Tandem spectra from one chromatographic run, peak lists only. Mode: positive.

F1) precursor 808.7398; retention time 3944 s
> 40 %: m/z 509.361 521.223 535.248 537.284 549.242 563.211 577.350
10–40 %: m/z 791.300
≤ 10 %: m/z 508.688 523.604 548.605 563.712 565.287 790.497

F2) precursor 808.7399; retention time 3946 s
> 40 %: m/z 509.246 535.211 537.277 549.255 563.206 577.295
10–40 %: m/z 521.364 791.313
≤ 10 %: m/z 495.330 523.345 546.227 591.452 789.971 790.571

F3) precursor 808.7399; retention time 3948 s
> 40 %: m/z 509.232 535.319 537.332 549.237 563.182
10–40 %: m/z 521.248 577.372 791.296
≤ 10 %: m/z 565.422 576.672 591.198 761.838 774.535 790.493

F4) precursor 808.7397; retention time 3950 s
> 40 %: m/z 509.174 521.302 535.214 537.251 549.269 563.245 577.347
10–40 %: m/z 791.276
≤ 10 %: m/z 495.243 509.701 523.349 565.367 591.242 790.296

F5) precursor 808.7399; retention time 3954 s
> 40 %: m/z 509.268 535.225 537.176 549.392 563.402
10–40 %: m/z 495.330 521.225 565.234 577.381 791.012
≤ 10 %: m/z 523.352 537.718 591.098 791.576

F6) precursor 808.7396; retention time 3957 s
> 40 %: m/z 509.231 535.249 537.290 549.248 563.195
10–40 %: m/z 521.134 565.246 577.185 791.413
≤ 10 %: m/z 495.298 507.243 521.725 591.345 761.262

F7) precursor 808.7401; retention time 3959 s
> 40 %: m/z 509.199 535.252 537.222 549.288 563.268
10–40 %: m/z 521.232 565.178 577.342 790.756 791.441
≤ 10 %: m/z 495.343 507.319 562.742 591.234

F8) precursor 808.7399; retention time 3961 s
> 40 %: m/z 509.236 521.292 535.137 537.268 549.207 563.344
10–40 %: m/z 565.298 577.220 791.255
≤ 10 %: m/z 507.268 536.520 564.635 591.307 749.082

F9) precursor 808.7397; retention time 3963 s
> 40 %: m/z 509.212 521.403 535.343 537.173 549.298 563.263
10–40 %: m/z 537.716 565.447 577.478 790.665 791.366
≤ 10 %: m/z 495.303 523.294 576.975

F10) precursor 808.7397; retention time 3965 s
> 40 %: m/z 509.184 521.167 535.348 537.278 549.302 563.265
10–40 %: m/z 565.405 577.320 791.143
≤ 10 %: m/z 523.262 591.554 643.281 762.074 764.496

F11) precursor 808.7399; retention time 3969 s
> 40 %: m/z 535.112 537.258
10–40 %: m/z 509.343 521.322 523.256 535.637 549.308 563.378 565.411 577.396 791.183
≤ 10 %: m/z 520.791 548.796 790.597

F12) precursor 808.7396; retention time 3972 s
> 40 %: m/z 521.209 535.232 537.304 549.331 563.289
10–40 %: m/z 509.429 565.384 577.451 790.138 791.065
≤ 10 %: m/z 495.399 523.261 591.319 773.297

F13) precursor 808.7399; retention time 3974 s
> 40 %: m/z 509.257 521.149 535.231 537.321 563.212
10–40 %: m/z 495.359 523.350 549.225 565.437 791.207
≤ 10 %: m/z 551.341 577.263 679.578 790.249

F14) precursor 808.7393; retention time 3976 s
> 40 %: m/z 521.303 535.308 537.245
10–40 %: m/z 509.220 523.370 549.310 563.334 565.444
≤ 10 %: m/z 495.166 577.332 687.936 790.065 790.709 791.321

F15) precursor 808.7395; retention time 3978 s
> 40 %: m/z 521.348 535.376 537.271 563.271
10–40 %: m/z 495.352 509.258 523.341 549.369 565.335 790.632 791.472
≤ 10 %: m/z 545.790 577.448 661.842

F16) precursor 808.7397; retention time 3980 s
> 40 %: m/z 521.232 523.339 535.227 537.276 549.366 563.247
10–40 %: m/z 509.332 537.888 565.540 749.278 791.232
≤ 10 %: m/z 495.453 577.189 790.224

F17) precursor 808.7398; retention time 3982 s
> 40 %: m/z 509.284 523.214 535.305 537.226 549.297 563.363
10–40 %: m/z 495.411 521.382 562.801 565.197 565.724 790.183
≤ 10 %: m/z 679.425 791.509

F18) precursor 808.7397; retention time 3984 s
> 40 %: m/z 509.306 535.254 537.240 549.366 563.344
10–40 %: m/z 495.283 521.382 523.339 565.248 790.582
≤ 10 %: m/z 562.613 577.336 744.701 799.163

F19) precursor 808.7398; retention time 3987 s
> 40 %: m/z 509.408 521.407 523.211 535.390 537.302 549.267 563.388
10–40 %: m/z 495.316 534.878 546.294 565.325 577.242 791.185
≤ 10 %: m/z 787.199

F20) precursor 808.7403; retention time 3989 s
> 40 %: m/z 523.401 535.129 537.143 549.329 563.280
10–40 %: m/z 509.175 521.380 565.118 577.299 687.829 745.078 790.208
≤ 10 %: m/z 524.286 790.963

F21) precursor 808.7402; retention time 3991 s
> 40 %: m/z 523.175 537.260 563.194
10–40 %: m/z 509.320 521.362 535.284 547.285 549.354 565.486 709.628 790.691 799.420
≤ 10 %: m/z 495.284 710.265

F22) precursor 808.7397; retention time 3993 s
> 40 %: m/z 509.368 523.320 537.317 563.419
10–40 %: m/z 495.156 496.198 521.341 535.345 546.236 549.317 628.536 643.031 744.917 761.662

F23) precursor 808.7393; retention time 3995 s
> 40 %: m/z 509.434 521.378 523.298 537.421 549.369 565.388
10–40 %: m/z 495.290 534.888 563.085 563.769 671.877 710.085 774.212 790.561

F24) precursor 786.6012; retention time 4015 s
> 40 %: m/z 688.056
10–40 %: m/z 584.137 599.585 670.364 717.116 759.961
≤ 10 %: m/z 601.531 643.710 686.000 701.500 706.794 728.716 740.250 765.083

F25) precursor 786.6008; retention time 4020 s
> 40 %: m/z 687.863 740.013
10–40 %: m/z 341.856 564.048 633.617 686.209 689.465 743.500 750.039
≤ 10 %: m/z 546.000 626.000 685.083 718.500 741.083

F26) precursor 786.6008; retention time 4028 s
> 40 %: m/z 688.004
10–40 %: m/z 520.454 592.781 630.955 689.167 697.699 714.385 727.216 740.020 749.929 751.291 768.172 770.050 776.288

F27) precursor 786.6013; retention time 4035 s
> 40 %: m/z 688.073
10–40 %: m/z 495.203 568.121 682.274 688.967 697.791 722.414 731.967 734.255 763.414 768.965 775.788 777.554
≤ 10 %: m/z 729.446

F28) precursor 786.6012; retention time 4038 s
> 40 %: m/z 688.053 739.799
10–40 %: m/z 622.196 685.263 702.305 727.112 727.712 751.698 768.175
≤ 10 %: m/z 572.750 690.211 698.167 718.035 755.956

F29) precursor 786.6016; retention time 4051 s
> 40 %: m/z 687.916 739.857
10–40 %: m/z 563.170 587.746 672.124 698.462 727.364 755.796 759.417 763.491 769.191
≤ 10 %: m/z 524.417 583.833 744.750

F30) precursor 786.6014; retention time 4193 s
> 40 %: m/z 688.016 740.004 768.156
10–40 %: m/z 375.953 525.492 550.193 696.865 697.962 716.960 723.459 724.368 744.961 749.866
≤ 10 %: m/z 584.250

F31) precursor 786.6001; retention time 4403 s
> 40 %: m/z 683.081 687.797 728.012 740.205
10–40 %: m/z 221.030 583.718 598.776 650.037 669.130 685.970 693.951 725.865 747.417 765.946

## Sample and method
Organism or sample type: Homo sapiens
Preparation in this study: Lipid extraction from cultured fibroblasts; lipidomics by LC-MS.
Treatment: human cytomegalovirus infection
Genotype: PEX11 knockdown
Material: fibroblast cells
Data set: MetaboLights MTBLS652 - GNPS Infection-Induced Peroxisome Biogenesis Is a Metabolic Strategy for Herpesvirus Replication
Repository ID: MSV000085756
